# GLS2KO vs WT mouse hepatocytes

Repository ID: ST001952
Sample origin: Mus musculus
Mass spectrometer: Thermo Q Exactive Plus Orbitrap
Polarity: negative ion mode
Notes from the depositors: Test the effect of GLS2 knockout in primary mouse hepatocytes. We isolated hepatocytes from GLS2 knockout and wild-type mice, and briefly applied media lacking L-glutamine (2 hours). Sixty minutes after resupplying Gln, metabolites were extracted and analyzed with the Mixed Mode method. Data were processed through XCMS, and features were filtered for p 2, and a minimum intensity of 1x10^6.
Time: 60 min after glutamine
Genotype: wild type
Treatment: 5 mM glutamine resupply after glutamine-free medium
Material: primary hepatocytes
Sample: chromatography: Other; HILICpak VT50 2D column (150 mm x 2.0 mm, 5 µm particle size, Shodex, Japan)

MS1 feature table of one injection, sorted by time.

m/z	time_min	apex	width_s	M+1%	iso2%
102.0562	49.72	1.2e5	22	-	-
318.7384	49.72	6.3e4	37	-	-
211.8832	49.72	4.4e4	14	-	-
174.0776	49.74	2.5e5	49	8	-
126.8852	49.74	1.5e5	8	-	-
127.2545	49.74	5.4e4	5	-	-
126.9261	49.75	1.3e5	8	-	-
126.2134	49.75	7.7e4	6	-	-
128.9598	49.75	4.9e4	48	-	-
126.9256	49.78	1.1e5	10	-	-
127.2547	49.79	4.7e4	8	-	-
415.9604	49.82	4.2e4	31	-	-
586.8908	49.84	1.4e5	42	-	-
126.9250	49.84	1.2e5	7	-	-
328.5182	49.84	5.2e4	9	-	-
270.8128	49.87	2.3e5	48	-	-
126.8852	49.87	9.7e4	7	-	-
126.2144	49.87	5.9e4	5	-	-
142.0512	49.87	4.8e4	12	-	-
505.9899	49.87	4.6e4	7	-	-
126.9342	49.87	4.4e4	5	-	-
327.3005	49.89	1.1e5	14	-	-
101.0246	49.89	6.9e4	59	-	-
127.6021	49.91	9.5e4	16	-	-
126.9524	49.91	8.7e4	10	-	-
327.3027	49.95	1.4e5	3	-	-
127.2547	49.95	6.3e4	8	-	-
384.9292	49.96	8.9e4	42	-	-
102.0563	49.96	8.5e4	22	-	-
89.0247	49.98	7.1e4	37	-	-
341.2769	49.99	6.2e4	8	-	-
327.2999	50.01	1.8e5	5	-	-
328.5144	50.01	1.7e5	4	-	-
342.5695	50.01	5.6e4	4	-	-
340.9030	50.02	7.9e4	44	-	-
448.6509	50.08	2.3e5	45	-	-
126.9246	50.08	1.6e5	4	-	-
126.8586	50.08	1.4e5	10	-	-
127.6028	50.09	1.3e5	13	-	-
69.0096	50.09	6.2e4	67	-	-
127.0152	50.09	5.8e4	9	-	-
126.8845	50.11	2.0e5	7	-	-
126.8757	50.11	5.9e4	5	-	-
126.9260	50.12	2.1e5	5	-	-
126.9514	50.12	1.2e5	7	-	-
327.9915	50.12	4.3e4	13	-	-
126.9252	50.15	2.5e5	7	-	-
127.2545	50.16	7.7e4	3	-	-
302.9938	50.18	5.4e4	42	-	-
126.9256	50.19	2.0e5	4	-	-
413.9449	50.19	6.1e4	39	-	-
126.8851	50.20	2.6e5	6	-	-
228.9947	50.20	6.4e4	42	-	-
99.0498	50.20	4.9e4	5	-	-
327.8242	50.20	4.4e4	19	-	-
126.9249	50.23	2.2e5	4	-	-
327.3005	50.23	2.1e5	8	-	-
341.2771	50.23	7.7e4	5	-	-
126.9514	50.25	1.5e5	4	-	-
126.8583	50.25	1.4e5	5	-	-
127.0151	50.25	5.4e4	11	-	-
126.8853	50.26	2.2e5	13	-	-
127.2538	50.26	6.4e4	5	-	-
126.9521	50.30	1.9e5	12	-	-
156.0306	50.30	1.1e5	25	-	-
126.8591	50.32	2.0e5	3	-	-
126.2136	50.32	1.7e5	14	-	-
127.2547	50.34	1.0e5	13	-	-
327.3045	50.36	1.3e5	7	-	-
328.5140	50.37	2.8e5	7	-	-
342.5691	50.37	1.1e5	6	-	-
341.2769	50.39	1.5e5	3	-	-
343.9020	50.39	6.3e4	6	-	-
98.8486	50.39	5.8e4	3	-	-
529.8679	50.40	7.9e4	37	-	-
126.8583	50.41	2.5e5	8	-	-
126.2145	50.41	1.3e5	3	-	-
127.2546	50.44	1.3e5	8	-	-
126.9517	50.47	2.6e5	6	-	-
127.0151	50.47	5.9e4	18	-	-
127.6022	50.48	2.5e5	15	-	-
103.0403	50.54	9.7e4	8	-	-
370.9582	50.54	4.6e4	12	-	-
194.8930	50.54	4.4e4	8	-	-
172.9109	50.58	2.5e5	25	-	-
328.9049	50.58	1.5e5	65	-	-
97.3862	50.58	4.7e4	5	-	-
102.0199	50.58	4.1e4	4	-	-
329.9142	50.60	4.8e4	4	-	-
126.8900	50.61	1.9e5	5	-	-
126.9208	50.61	1.8e5	4	-	-
134.0491	50.61	6.9e4	13	-	-
413.9452	50.61	6.8e4	3	-	-
127.5249	50.61	5.4e4	9	-	-
127.6099	50.61	4.7e4	10	-	-
888.6254	50.62	2.0e5	45	-	-
830.9975	50.62	8.1e4	24	-	-
165.0197	50.64	9.5e4	42	-	-
327.9902	50.64	6.3e4	10	-	-
253.8099	50.64	5.9e4	3	-	-
119.0353	50.64	5.7e4	9	-	-
327.7155	50.64	4.2e4	6	-	-
126.2133	50.67	2.9e5	6	-	-
126.5585	50.67	6.4e4	16	-	-
127.2548	50.68	1.8e5	4	-	-
300.8794	50.68	5.8e4	4	-	-
327.8259	50.68	5.7e4	11	-	-
328.5141	50.69	2.7e5	15	-	-
342.5693	50.69	1.1e5	17	-	-
355.2531	50.69	5.2e4	16	-	-
330.8101	50.71	5.4e4	17	-	-
325.0426	50.71	5.2e4	4	-	-
126.8692	50.72	5.8e4	7	-	-
126.8702	50.72	5.8e4	23	-	-
160.0619	50.72	4.6e4	9	-	-
127.2548	50.73	2.9e5	12	-	-
126.8749	50.73	1.1e5	14	-	-
210.8670	50.76	5.5e4	11	-	-
327.3007	50.77	2.7e5	6	-	-
341.2772	50.77	1.1e5	6	-	-
342.9206	50.77	6.1e4	30	-	-
379.9565	50.77	4.1e4	11	-	-
327.9919	50.79	6.8e4	4	-	-
253.8100	50.80	5.1e4	6	-	-
126.5590	50.84	5.5e4	12	-	-
341.2763	50.87	8.0e4	4	-	-
327.8224	50.87	4.6e4	18	-	-
710.3972	50.87	4.4e4	8	-	-
127.2543	50.88	2.3e5	3	-	-
330.8101	50.89	4.9e4	18	-	-
128.0355	50.91	1.7e5	61	-	-
327.3037	50.92	1.5e5	6	-	-
472.8466	50.92	1.3e5	8	-	-
645.8195	50.92	1.3e5	30	-	-
356.6252	50.92	4.4e4	19	-	-
127.6029	50.94	2.1e5	3	-	-
341.2784	50.94	8.9e4	7	-	-
343.9022	50.96	5.4e4	15	-	-
328.5183	50.98	9.4e4	4	-	-
134.0493	50.99	5.5e4	72	-	-
529.8680	51.01	7.8e4	11	-	-
448.6508	51.02	1.7e5	10	12	-
313.9672	51.02	1.4e5	11	-	-
126.9523	51.02	1.1e5	12	-	-
126.2143	51.05	1.1e5	6	-	-
127.0151	51.05	5.2e4	21	-	-
126.7603	51.06	1.4e5	8	-	-
68.9959	51.08	4.6e4	8	-	-
298.8080	51.09	1.5e5	74	-	-
102.0563	51.09	1.1e5	9	-	-
310.9019	51.09	9.1e4	54	-	-
126.9250	51.11	1.5e5	7	-	-
586.8909	51.11	1.4e5	44	-	-
384.9293	51.11	9.4e4	27	-	-
250.8409	51.12	4.5e4	49	-	-
126.8845	51.14	1.2e5	4	-	-
102.0563	51.18	1.4e5	5	-	-
126.9255	51.19	1.7e5	13	-	-
68.9959	51.21	5.1e4	6	-	-
126.8852	51.22	1.4e5	14	-	-
242.9903	51.22	9.6e4	50	-	-
183.9924	51.22	5.2e4	60	-	-
119.0353	51.22	4.9e4	6	-	-
360.7159	51.24	2.0e5	112	-	-
69.0096	51.27	4.8e4	18	-	-
170.9973	51.29	5.2e4	24	-	-
228.9946	51.31	2.8e5	77	4	-
172.0983	51.31	2.6e5	26	-	-
248.8439	51.31	1.5e5	55	-	-
103.0403	51.31	1.1e5	18	8	-
126.8586	51.31	8.1e4	11	-	-
85.0046	51.31	6.4e4	19	-	-
162.8821	51.31	6.4e4	103	-	-
78.9191	51.31	4.6e4	20	-	-
83.0253	51.32	1.6e5	29	-	-
126.8857	51.32	1.1e5	17	-	-
126.9253	51.32	9.1e4	7	-	-
132.9920	51.34	7.9e4	82	-	-
68.9959	51.34	5.3e4	9	-	-
126.8861	51.35	9.3e4	3	-	-
102.0563	51.37	1.7e5	15	-	-
126.9519	51.38	6.8e4	4	-	-
72.9933	51.44	1.0e5	26	-	-
80.9170	51.44	6.5e4	23	-	-
68.9959	51.44	6.1e4	10	-	-
127.2547	51.44	5.5e4	10	-	-
126.0312	51.44	4.9e4	248	-	-
89.0247	51.45	1.1e5	30	-	-
101.0246	51.45	8.9e4	36	-	-
126.7588	51.50	2.1e5	4	-	-
127.6025	51.50	8.0e4	10	-	-
126.2138	51.50	7.9e4	27	-	-
116.0357	51.51	7.8e4	442	-	-
128.9598	51.52	4.4e4	16	-	-
126.8846	51.55	5.8e4	14	-	-
83.0253	51.57	1.6e5	11	-	-
127.6027	51.58	8.0e4	3	-	-
127.2552	51.58	4.2e4	5	-	-
126.9512	51.60	4.9e4	3	-	-
126.9242	51.61	8.3e4	7	-	-
